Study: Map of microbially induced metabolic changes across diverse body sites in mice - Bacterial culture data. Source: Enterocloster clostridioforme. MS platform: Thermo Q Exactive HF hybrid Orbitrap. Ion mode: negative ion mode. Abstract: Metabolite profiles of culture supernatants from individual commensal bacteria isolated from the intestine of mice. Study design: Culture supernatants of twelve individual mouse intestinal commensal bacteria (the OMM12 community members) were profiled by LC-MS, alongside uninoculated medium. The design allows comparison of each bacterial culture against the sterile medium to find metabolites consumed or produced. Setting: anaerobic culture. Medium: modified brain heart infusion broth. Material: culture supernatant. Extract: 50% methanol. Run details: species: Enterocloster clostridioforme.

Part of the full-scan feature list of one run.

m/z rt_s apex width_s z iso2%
387.223 516 2.0e5 3 1 -
244.165 517 1.3e6 3 1 -
319.124 517 4.6e5 3 1 -
488.198 517 1.0e5 3 1 -
145.098 517 5.7e6 3 - -
345.213 517 3.6e5 3 1 -
251.114 517 3.3e5 3 - -
119.034 517 2.1e5 4 1 -
245.022 517 1.6e5 3 - -
300.040 517 1.5e5 3 1 -
315.202 517 1.3e5 5 1 -
225.098 518 3.8e5 3 - -
331.197 518 2.7e5 3 1 -
264.145 518 1.7e5 3 - -
255.109 518 1.2e5 3 - -
307.150 518 9.6e4 3 1 -
242.150 519 1.6e5 4 1 -
677.335 519 1.4e5 4 1 -
244.140 519 9.6e4 3 - -
384.223 520 3.4e5 3 1 -
171.946 520 2.6e5 7 1 -
216.134 520 2.7e5 3 1 -
91.003 521 4.0e5 8 - -
246.145 521 2.6e5 3 1 -
202.119 521 2.3e5 2 - -
245.124 521 1.6e5 2 - -
100.933 522 2.7e6 23 1 3
115.920 522 2.6e6 9 - -
158.978 522 1.8e6 3 1 14
144.923 522 1.4e6 7 1 2
99.925 522 4.7e5 10 - -
101.933 522 3.0e5 23 1 -
116.920 522 2.7e5 8 1 -
173.925 522 2.5e5 5 1 -
159.979 522 2.3e5 3 1 -
130.983 522 2.3e5 3 1 11
232.129 522 2.1e5 3 - -
145.923 522 1.7e5 7 1 -
98.939 522 1.4e5 23 - -
113.926 522 1.3e5 8 - -
201.957 522 1.1e5 7 1 -
274.140 523 1.4e5 2 - -
96.969 526 1.2e7 5 1 1
78.959 526 4.4e6 6 - -
196.894 526 2.2e6 4 - -
231.930 526 1.5e6 4 1 3
194.946 526 1.1e6 3 - -
176.935 526 4.5e5 3 - -
91.003 526 4.3e5 6 - -
187.941 526 3.9e5 4 1 2
197.894 526 2.6e5 3 1 2
164.956 526 2.4e5 6 - -
119.034 526 2.1e5 9 1 -
232.931 526 1.8e5 4 1 -
178.883 526 1.6e5 3 - -
142.974 526 1.2e5 5 - -
191.019 526 1.9e5 5 1 -
147.029 526 1.1e5 6 1 -
175.959 526 9.9e4 4 - -
126.904 527 4.8e5 10 - -
226.926 527 3.1e5 5 1 1
174.955 528 3.3e6 7 1 1
179.055 528 3.1e5 7 1 1
146.960 528 1.3e5 9 - -
116.928 529 7.9e5 96 - -
194.905 529 1.3e5 7 - -
91.003 532 4.3e5 3 - -
132.867 533 1.2e5 11 - -
171.946 535 1.6e5 25 1 2
91.003 540 4.7e5 10 - -
100.933 540 3.3e6 81 - -
115.920 540 3.1e6 82 - -
101.933 540 3.7e5 81 1 -
98.939 540 1.8e5 80 - -
113.926 540 1.6e5 83 - -
201.957 540 1.2e5 30 1 3
118.924 549 1.4e5 76 - -
144.923 550 2.0e6 89 - -
99.925 550 6.1e5 80 - -
116.920 550 3.3e5 83 - -
145.923 550 2.2e5 93 - -
142.928 556 9.6e4 86 - -
157.900 557 1.3e5 49 - -
91.003 574 5.5e5 149 - -
96.960 651 1.1e5 3 - -
96.960 654 1.6e5 9 - -
116.920 696 1.2e5 47 - -
